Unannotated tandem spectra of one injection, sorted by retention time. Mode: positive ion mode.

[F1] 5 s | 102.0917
> 33 % at m/z 60.0453; 102.0890.
8–33 % at m/z 60.0814.
≤ 8 % at m/z 58.0674; 84.0794.

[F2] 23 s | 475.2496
> 33 % at m/z 294.8745; 475.2516.
8–33 % at m/z 112.8959; 114.8925; 136.9400; 292.8744; 294.9286; 376.9378; 392.9038.
≤ 8 % at m/z 138.9369; 201.9343; 212.8696; 218.9430; 234.9164; 244.7885; 276.9000; 278.8965; 310.8523; 316.9221; 318.7204; 318.9241; 333.8239; 338.6848; 340.6965; 376.8726; 377.0723; 392.8428; 417.1659.

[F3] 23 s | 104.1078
> 33 % at m/z 58.0664; 60.0820; 104.1048.
≤ 8 % at m/z 56.0521; 59.0734; 59.8975.

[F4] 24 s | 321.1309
> 33 % at m/z 321.1293.
8–33 % at m/z 138.9381; 222.9881.
≤ 8 % at m/z 112.8937; 122.9233; 136.9420; 140.9366; 220.8998; 220.9411; 222.8989; 222.9405; 223.0250; 236.9153; 238.9139; 246.7837; 276.9147; 303.1011.

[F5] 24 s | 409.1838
> 33 % at m/z 310.8470; 409.1826.
8–33 % at m/z 112.8953; 114.8927; 136.9391; 212.8684; 308.8495.
≤ 8 % at m/z 138.9362; 176.8777; 210.8719; 212.9592; 234.9168; 236.9129; 250.9080; 251.0327; 268.8315; 309.8642; 311.1230; 327.0409; 334.8949; 349.0105; 391.1386; 391.1903.

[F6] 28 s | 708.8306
> 33 % at m/z 136.9382; 234.9158; 332.8985; 512.8713; 610.8506.
8–33 % at m/z 160.8990; 220.8967; 251.0229; 316.9064; 332.1429; 332.8807; 334.9010; 354.8983; 370.8501; 417.2438; 430.9828; 528.8659; 551.0441; 610.8315; 648.8324.
≤ 8 % at m/z 218.9427; 610.7573; 610.9282; 611.0015; 648.8917.

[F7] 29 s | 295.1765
> 33 % at m/z 295.1756.
8–33 % at m/z 112.8957; 114.8928; 136.9400; 157.0525; 158.0532; 278.1335.
≤ 8 % at m/z 58.0699; 94.9301; 107.0881; 115.0366; 116.0469; 140.1422; 161.0969; 162.1000; 175.1206; 203.0853; 203.1039; 204.0934; 204.1184; 212.0396; 212.8529; 221.1152; 232.0890; 235.0495; 239.1293; 250.8658; 278.1796.

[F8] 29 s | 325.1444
> 33 % at m/z 325.1404.
8–33 % at m/z 233.0833; 279.1201; 307.1604; 308.1997.
≤ 8 % at m/z 88.1138; 123.0788; 135.0792; 160.9017; 163.0736; 166.9504; 180.0522; 191.0704; 195.0390; 195.0986; 195.1060; 205.0779; 209.1143; 227.0725; 233.0715; 235.1266; 237.1113; 238.1231; 242.0444; 242.9818; 251.0273; 265.0633; 290.1269.

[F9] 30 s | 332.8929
> 33 % at m/z 136.9405; 234.9182; 332.8948.
≤ 8 % at m/z 168.9532; 176.8747; 213.0663; 235.0562; 235.0798; 251.0401; 251.1053; 255.0901; 273.0843; 315.2635; 316.1981.

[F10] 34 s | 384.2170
> 33 % at m/z 384.2164.
8–33 % at m/z 59.0631.
≤ 8 % at m/z 81.0666; 251.0197; 302.1512; 302.1732; 323.9962; 349.2390; 366.1710; 366.2013; 367.2931; 376.2508.

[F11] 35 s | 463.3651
> 33 % at m/z 88.1132; 463.3637.
8–33 % at m/z 376.2598.

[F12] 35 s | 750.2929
> 33 % at m/z 364.1178.
8–33 % at m/z 425.1382; 750.2850.
≤ 8 % at m/z 375.2398; 375.3390; 376.2693; 398.2493; 414.2073.

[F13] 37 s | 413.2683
> 33 % at m/z 413.2662.
8–33 % at m/z 88.1127; 396.2251.
≤ 8 % at m/z 122.0986; 133.0694; 275.1792; 294.1381; 304.2180; 322.1663; 326.1640; 338.1626; 378.1822; 378.2155; 378.2562.

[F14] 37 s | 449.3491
> 33 % at m/z 449.3496.
8–33 % at m/z 74.0976; 376.2608.

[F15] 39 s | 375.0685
> 33 % at m/z 219.1767.
8–33 % at m/z 256.9634; 314.9268; 315.0941; 316.2616.
≤ 8 % at m/z 59.0619; 59.0694.

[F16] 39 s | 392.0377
> 33 % at m/z 149.0201; 375.2535; 376.2599.
8–33 % at m/z 205.0937; 279.1553; 302.1824; 374.2436.
≤ 8 % at m/z 59.0605; 113.1279; 150.0261; 169.0844; 280.1613; 307.2223; 308.2052; 357.2578; 358.2643; 375.3051; 377.2764.

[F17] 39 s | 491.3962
> 33 % at m/z 116.1446; 491.4015.
8–33 % at m/z 376.2519; 409.1567.
≤ 8 % at m/z 74.0980; 102.1309; 115.0878; 116.0734; 116.1083; 371.0339; 376.2701; 378.2654; 416.2191; 418.2459; 431.1398; 435.2379; 474.3210.

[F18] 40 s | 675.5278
> 33 % at m/z 300.2771; 487.9041; 675.5279.
8–33 % at m/z 376.2603; 460.4124; 599.5469.
≤ 8 % at m/z 140.1429; 263.7314; 300.7804; 302.1869; 347.2973; 348.2834; 486.4019; 486.4278; 487.4221; 488.4034.

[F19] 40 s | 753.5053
> 33 % at m/z 376.2601; 377.2637; 378.2657; 753.5164.
≤ 8 % at m/z 209.1347; 438.1920; 751.1102.

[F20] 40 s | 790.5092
> 33 % at m/z 414.2164; 415.2202.
≤ 8 % at m/z 605.5485.

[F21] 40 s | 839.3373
> 33 % at m/z 463.3651; 464.3680.
8–33 % at m/z 453.1661.
≤ 8 % at m/z 88.1143; 376.2621; 425.1379; 839.3499.

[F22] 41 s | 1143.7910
> 33 % at m/z 376.2593; 393.2867; 768.5399.
8–33 % at m/z 751.5123; 1143.7925.

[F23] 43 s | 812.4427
> 33 % at m/z 398.2415.
8–33 % at m/z 812.4481.
≤ 8 % at m/z 207.9952; 341.3024; 376.2596; 435.3246; 436.3206; 437.1973; 437.3244; 453.1592; 605.5494; 627.5375; 725.5203; 794.7002.

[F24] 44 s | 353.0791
> 33 % at m/z 353.0793.
≤ 8 % at m/z 59.0629; 74.0978; 75.1020; 127.0838; 193.0770; 198.1214; 210.1226; 235.0590; 270.1121; 293.1658; 294.2132; 335.2581; 336.1441.

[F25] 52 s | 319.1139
> 33 % at m/z 319.1095.
8–33 % at m/z 132.1022; 150.1089; 214.9535; 258.9659; 302.1800.
≤ 8 % at m/z 59.0698; 71.0913; 88.0768; 151.1176; 198.8764; 206.1907; 214.8716; 259.1756; 266.2150; 270.1769; 274.2743; 283.1980; 301.2067; 301.2373; 302.2131.

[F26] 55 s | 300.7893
> 33 % at m/z 58.0677; 140.1427; 209.1505; 235.1651.
8–33 % at m/z 141.1458; 261.1812; 263.7321; 264.2361; 275.2000.
≤ 8 % at m/z 55.0569; 59.0710; 81.0706; 84.0832; 123.1164; 134.0706; 139.0732; 165.0866; 171.1242; 179.1040; 180.9763; 210.1526; 236.1662; 240.2322; 241.0298; 259.1702; 282.2815.

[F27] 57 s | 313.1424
> 33 % at m/z 91.0547; 149.0225; 313.1426.
8–33 % at m/z 149.0588; 205.0874.
≤ 8 % at m/z 59.0634; 65.0404; 91.0965; 95.0886; 121.0264; 121.1028; 177.0848; 200.2072; 239.0641; 239.0865; 239.1487; 255.1022; 255.1427; 277.2029; 285.1753; 295.2239; 295.2461; 296.2097; 296.2461.

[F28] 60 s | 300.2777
> 33 % at m/z 300.2784.
8–33 % at m/z 58.0675; 140.1423.
≤ 8 % at m/z 123.1154; 127.0718; 130.9409; 149.0598; 179.1040; 193.1232; 209.1488; 214.9554; 235.1658; 241.1487; 247.1660; 247.2002; 259.1662; 261.1832; 263.7312; 265.1799; 265.2191; 275.1949; 282.2429; 282.2788; 283.1557; 283.1818; 283.2288; 283.2608.

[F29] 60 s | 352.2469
> 33 % at m/z 74.0974.
8–33 % at m/z 59.0623; 88.1135; 279.0954; 335.2461; 335.2668; 335.3022.
≤ 8 % at m/z 171.1087; 311.1197; 317.2063; 317.2654; 334.1899; 335.2112; 335.2784.

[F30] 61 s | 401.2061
> 33 % at m/z 59.0619; 401.2071.
8–33 % at m/z 88.1122.
≤ 8 % at m/z 89.1157; 137.1255; 199.1521; 209.9040; 256.9642; 296.8695; 296.9511; 341.0992; 343.3014; 357.0243; 365.3329; 383.3284; 384.2342; 384.3398.

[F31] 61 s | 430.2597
> 33 % at m/z 88.1124; 430.2559.
8–33 % at m/z 268.2544; 269.2681; 372.3208; 372.3460.
≤ 8 % at m/z 58.0723; 59.0623; 118.0971; 118.1247; 125.0064; 169.0214; 269.2904; 333.2959; 338.2545; 371.3316; 412.1819; 413.2399; 421.7460; 421.7646.

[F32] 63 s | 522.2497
> 33 % at m/z 304.2034; 305.2039; 505.2187; 505.3263; 522.2492.
8–33 % at m/z 105.0708; 201.1248; 202.1302; 202.1411.
≤ 8 % at m/z 59.0647; 88.1170; 119.0507; 129.0488; 149.1303; 244.2579; 265.0966; 279.1541; 304.2380; 305.2295; 371.1626; 385.1562; 385.1718; 399.1433; 462.1606; 505.2678; 505.3061.

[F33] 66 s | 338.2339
> 33 % at m/z 59.0634.
8–33 % at m/z 60.0654; 60.0822; 88.1153; 123.0778; 192.9038; 256.9688; 279.0953; 280.0996; 296.1900; 296.2107; 303.2315; 320.2589; 321.1777; 321.2617; 321.3207.
≤ 8 % at m/z 55.0573; 60.0605; 101.0621; 102.0920; 123.1181; 212.2366; 256.2598.

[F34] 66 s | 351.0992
> 33 % at m/z 351.1019.
≤ 8 % at m/z 59.0618; 89.0572; 128.9629; 145.0617; 149.0513; 149.0645; 201.1340; 229.1142; 290.8797; 319.2393; 333.2099; 333.2498; 333.2838.

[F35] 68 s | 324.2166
> 33 % at m/z 149.0231; 279.1636; 324.2128.
8–33 % at m/z 135.0775; 205.0916; 279.0886; 307.1699; 307.2301.
≤ 8 % at m/z 57.0701; 58.0674; 111.0569; 115.0752; 121.0303; 137.0968; 177.1233; 195.1252; 223.1131; 238.9052; 282.1927; 289.1609; 289.2113; 307.2427.

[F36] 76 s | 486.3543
> 33 % at m/z 486.3567.
8–33 % at m/z 88.1133.
≤ 8 % at m/z 59.0653; 199.0645; 208.1033; 399.2412; 399.2569; 426.0222; 427.2249; 469.3651.

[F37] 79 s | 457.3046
> 33 % at m/z 457.3069.
8–33 % at m/z 59.0615; 88.1194; 352.9704; 440.2536.
≤ 8 % at m/z 71.0584; 140.1396; 296.3044; 397.2383; 399.3609.

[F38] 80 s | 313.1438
> 33 % at m/z 91.0553; 149.0239; 313.1479.
8–33 % at m/z 121.0304; 149.0562; 205.0845.
≤ 8 % at m/z 57.0702; 59.0632; 65.0412; 91.0905; 107.0501; 135.0898; 150.0740; 183.1032; 191.1060; 191.1113; 197.0909; 239.0741; 253.0345; 255.1290; 263.2364; 271.9405; 278.2518; 295.2216; 296.2021.

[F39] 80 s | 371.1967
> 33 % at m/z 371.2020.
8–33 % at m/z 59.0642.
≤ 8 % at m/z 69.0679; 88.1119; 111.0494; 119.0901; 129.0548; 159.0259; 242.1691; 252.1708; 259.0646; 268.2523; 287.2064; 298.2047; 314.2805; 353.2922; 353.3271; 354.2904; 354.3662; 355.0759.

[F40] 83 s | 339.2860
> 33 % at m/z 149.0594; 339.2810.
8–33 % at m/z 121.0273; 149.0951; 161.0956; 189.1272; 217.1196; 256.9653; 267.1374; 321.1884.
≤ 8 % at m/z 59.0622; 121.0636; 133.0655; 135.0794; 147.0803; 158.9940; 165.0648; 175.1100; 183.0823; 210.0630; 211.0765; 219.0077; 239.1037; 249.0974; 255.1365; 283.1690; 321.2786; 322.2468.

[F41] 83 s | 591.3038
> 33 % at m/z 574.4069.
8–33 % at m/z 133.0871; 291.2268; 292.2351; 448.2603.
≤ 8 % at m/z 59.0644; 89.0586; 165.0897; 177.1067; 201.1242; 247.2085; 248.2075; 313.1762; 335.2558; 336.2588; 447.2711; 470.8236; 530.3690; 573.3964.

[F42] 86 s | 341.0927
> 33 % at m/z 163.1105; 341.0912.
8–33 % at m/z 107.0472; 135.0792.
≤ 8 % at m/z 91.0514; 95.0811; 102.1310; 123.1168; 152.0611; 163.1499; 220.9175; 228.0989; 229.0400; 247.0530; 254.2476; 254.2606; 268.2013; 305.2856; 309.2079; 323.2885; 324.2258.

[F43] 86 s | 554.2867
> 33 % at m/z 413.2677; 554.2910.
8–33 % at m/z 496.3481.
≤ 8 % at m/z 81.0664; 149.1012; 171.1161; 276.2604; 537.2881.

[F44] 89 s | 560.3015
> 33 % at m/z 560.2996.
8–33 % at m/z 59.0627.
≤ 8 % at m/z 71.0635; 88.1180; 301.1350; 525.8890; 525.9117.

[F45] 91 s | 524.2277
> 33 % at m/z 339.2891; 524.2311.
≤ 8 % at m/z 106.0558; 149.1373; 155.0053; 260.0582; 265.2599; 304.2003; 305.2035; 306.2762; 352.2913; 352.3097; 384.2631; 419.2520; 442.2307; 464.1804; 464.2959; 466.3419; 466.3816; 481.2310; 489.3853; 506.2929; 507.2828; 507.3311; 507.3503.

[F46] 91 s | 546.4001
> 33 % at m/z 546.3967.
8–33 % at m/z 184.0729; 529.3727.
≤ 8 % at m/z 89.0615; 121.0661; 133.0862; 165.0910; 177.1117; 209.1135; 247.2064; 291.2315; 315.1810; 335.2607; 403.2338; 528.3421.

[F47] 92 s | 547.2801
> 33 % at m/z 547.2825.
8–33 % at m/z 59.0634; 184.0713; 530.3786.
≤ 8 % at m/z 89.0615; 119.0871; 133.0860; 165.0894; 177.1097; 185.0772; 209.1132; 210.1163; 221.1322; 247.2125; 248.2099; 291.2311; 292.2345; 403.2357; 404.2334; 487.1691; 503.0132; 529.3672; 529.3962; 545.6778.

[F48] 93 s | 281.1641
> 33 % at m/z 149.0234; 150.0267; 151.0277.
8–33 % at m/z 206.0874; 207.0889; 281.1677.
≤ 8 % at m/z 57.0732; 58.0716; 94.0396; 100.9815; 121.0284; 122.0301; 123.0315; 127.0921; 198.1178; 205.0868; 239.1471; 263.2303.

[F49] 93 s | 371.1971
> 33 % at m/z 59.0627; 354.3499.
8–33 % at m/z 220.1418; 227.1293; 241.1891; 259.1894; 268.9830; 326.9515; 336.2762; 353.3323; 354.2715.
≤ 8 % at m/z 101.0548; 111.0444; 129.0580; 137.1395; 172.1182.

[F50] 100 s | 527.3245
> 33 % at m/z 191.1419; 527.3248.
8–33 % at m/z 454.2298; 483.1725; 510.3146.
≤ 8 % at m/z 58.0707; 59.0621; 95.0837; 113.1311; 135.0773; 135.0851; 136.0921; 149.0932; 163.1554; 196.9393; 327.1964; 342.3084; 367.2027; 386.2963; 398.1714; 468.3018; 469.4005; 492.2976; 509.2105; 510.2302; 510.2847; 510.4040; 510.4378.

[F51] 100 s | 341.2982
> 33 % at m/z 184.1106; 219.1398; 268.2058; 341.2939.
8–33 % at m/z 121.0299; 135.0791; 149.0592; 163.0760; 163.1102; 212.1455; 301.1448.
≤ 8 % at m/z 59.0597; 59.0653; 107.0506; 135.0458; 149.0950; 151.0541; 152.0611; 165.0690; 184.0691; 191.1443; 198.1245; 247.0553; 265.0585; 267.1378; 323.2974; 324.1930; 324.2553.

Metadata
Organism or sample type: Mus musculus
Study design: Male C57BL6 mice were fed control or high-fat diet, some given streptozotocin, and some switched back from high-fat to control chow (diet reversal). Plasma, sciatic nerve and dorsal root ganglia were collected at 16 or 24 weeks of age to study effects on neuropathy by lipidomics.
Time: 24 weeks of age
Treatment: high-fat diet plus streptozotocin, diet reversed to control
Material: dorsal root ganglia
Strain: C57BL/6
Study: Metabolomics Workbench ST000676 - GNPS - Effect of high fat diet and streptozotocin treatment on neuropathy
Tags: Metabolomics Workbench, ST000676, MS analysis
